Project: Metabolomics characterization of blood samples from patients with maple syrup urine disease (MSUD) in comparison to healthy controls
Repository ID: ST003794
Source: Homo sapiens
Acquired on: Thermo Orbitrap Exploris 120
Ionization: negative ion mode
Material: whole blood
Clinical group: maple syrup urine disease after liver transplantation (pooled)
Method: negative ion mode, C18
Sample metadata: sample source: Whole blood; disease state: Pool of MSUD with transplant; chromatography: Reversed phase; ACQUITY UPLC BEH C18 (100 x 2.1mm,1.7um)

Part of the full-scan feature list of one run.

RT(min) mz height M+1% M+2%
0.02 160.936 6.4e5 - -
0.02 159.939 2.1e5 - -
0.04 127.001 2.0e5 - -
0.05 78.919 6.7e5 - -
0.05 160.936 6.5e5 - -
0.06 159.939 2.1e5 - -
0.06 89.024 3.3e5 - -
0.06 117.929 3.1e5 - -
0.07 158.939 5.3e5 - -
0.08 147.959 1.7e5 - -
0.08 160.936 6.3e5 - -
0.08 117.929 3.0e5 - -
0.10 160.936 6.2e5 - -
0.10 159.939 2.3e5 - -
0.10 78.919 6.6e5 - -
0.10 145.965 7.3e4 - -
0.11 89.024 3.1e5 - -
0.12 117.929 3.0e5 - -
0.12 174.955 2.8e5 - -
0.13 80.917 6.8e5 - -
0.14 160.936 6.3e5 - -
0.15 117.929 3.1e5 - -
0.15 159.939 2.3e5 - -
0.16 220.960 3.2e5 - -
0.16 147.959 1.6e5 - -
0.17 235.967 6.5e4 - -
0.17 80.917 7.0e5 - -
0.18 89.024 3.1e5 - -
0.18 147.959 1.7e5 - -
0.18 176.950 1.3e5 - -
0.18 235.981 5.4e4 - -
0.18 78.919 6.5e5 - -
0.19 117.929 3.2e5 - -
0.19 120.032 3.0e5 - -
0.20 78.919 6.5e5 - -
0.20 114.934 1.7e5 - -
0.20 220.960 3.0e5 - -
0.21 147.959 1.7e5 - -
0.22 174.955 3.0e5 - -
0.22 118.926 7.4e4 - -
